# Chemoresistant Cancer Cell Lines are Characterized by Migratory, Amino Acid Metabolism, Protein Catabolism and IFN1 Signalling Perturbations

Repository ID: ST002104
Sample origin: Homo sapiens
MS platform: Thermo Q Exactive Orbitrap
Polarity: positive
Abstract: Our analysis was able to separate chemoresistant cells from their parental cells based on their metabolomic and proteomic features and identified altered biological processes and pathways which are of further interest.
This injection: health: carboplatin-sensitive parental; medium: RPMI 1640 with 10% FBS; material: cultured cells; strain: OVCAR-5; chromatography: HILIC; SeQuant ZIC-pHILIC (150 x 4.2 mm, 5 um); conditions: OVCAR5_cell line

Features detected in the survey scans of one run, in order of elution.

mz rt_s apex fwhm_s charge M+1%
488.296 741 1.5e6 18 - -
160.034 741 1.3e6 12 - -
115.443 742 3.0e6 11 - -
407.111 742 1.6e6 8 - -
233.139 742 1.5e6 8 - -
116.091 743 3.5e6 14 - -
309.950 743 3.0e6 19 - -
121.081 743 1.9e6 19 - -
697.538 743 1.3e6 25 - -
157.097 744 3.6e6 18 - -
523.175 744 3.3e6 7 - -
116.704 744 3.2e6 15 - -
410.108 744 2.5e6 10 - -
430.093 744 2.0e6 9 - -
545.157 744 1.9e6 9 - -
483.243 745 3.5e6 9 - -
205.003 745 2.5e6 16 - -
412.106 745 1.9e6 8 - -
154.026 745 1.7e6 12 - -
229.155 745 1.7e6 15 - -
432.090 745 1.4e6 8 - -
237.148 746 2.9e6 11 - -
475.325 746 2.8e6 19 - -
522.175 746 2.2e6 10 - -
701.492 746 1.8e6 19 - -
246.030 746 1.4e6 13 - -
568.407 747 1.7e6 13 - -
525.172 747 1.7e6 5 - -
421.156 747 1.6e6 5 - -
207.002 747 1.5e6 17 - -
220.023 747 1.4e6 10 - -
429.093 747 9.7e5 9 - -
527.170 747 9.2e5 5 - -
524.174 748 1.3e6 7 - -
576.150 748 8.4e5 5 - -
525.117 749 1.0e6 11 - -
119.079 749 1.0e6 22 - -
307.952 750 3.1e6 20 - -
115.440 750 2.8e6 21 - -
191.029 752 1.4e6 10 - -
115.050 752 1.3e6 7 - -
396.884 752 6.0e5 5 - -
288.253 753 1.4e6 66 - -
147.065 754 7.5e5 5 - -
300.204 754 6.6e5 7 - -
162.985 755 1.7e6 47 - -
106.086 755 1.5e6 103 - -
133.061 756 2.5e6 12 - -
194.085 756 1.0e6 45 - -
243.133 758 3.3e6 12 - -
227.187 759 6.8e5 6 - -
120.982 759 5.5e5 58 - -
144.994 760 3.2e6 70 - -
144.967 760 1.8e6 8 - -
121.958 760 1.5e6 56 - -
387.248 760 9.0e5 13 - -
90.091 760 6.4e5 69 - -
126.103 760 6.2e5 13 - -
171.089 760 6.1e5 13 - -
162.127 760 2.6e6 9 - -
950.931 760 1.6e6 4 - -
131.962 760 8.3e5 36 - -
324.866 760 7.9e5 12 - -
400.244 760 7.8e5 67 - -
349.766 760 7.3e5 15 - -
305.228 760 6.3e5 16 - -
104.959 760 6.0e5 10 - -
162.166 761 1.2e6 11 - -
375.238 761 7.1e5 9 - -
190.108 761 5.8e5 7 - -
145.001 762 1.8e6 33 - -
95.060 762 1.1e6 23 - -
274.092 763 1.8e6 20 - -
161.092 763 1.7e6 14 - -
314.084 763 1.1e6 14 - -
164.982 763 1.1e6 28 - -
262.129 763 7.7e5 8 - -
130.159 763 6.3e5 46 - -
144.962 764 2.2e6 24 - -
163.110 764 1.3e6 15 - -
146.996 764 7.0e5 10 - -
702.495 764 6.6e5 8 - -
249.185 765 8.3e5 5 - -
146.934 765 5.7e5 58 - -
371.113 766 1.2e6 14 - -
213.133 766 7.5e5 13 - -
151.862 766 6.4e5 33 - -
175.119 767 1.3e6 18 - -
664.115 767 1.2e6 9 - -
145.027 767 1.1e6 61 - -
212.897 767 1.1e6 29 - -
244.129 767 9.6e5 15 - -
275.039 767 7.2e5 27 - -
171.149 767 6.6e5 24 - -
204.063 768 2.9e6 13 - -
212.061 768 9.9e5 13 - -
215.036 768 7.3e5 33 - -
107.049 768 6.5e5 11 - -
182.054 768 5.7e5 9 - -
385.129 769 2.3e6 16 - -
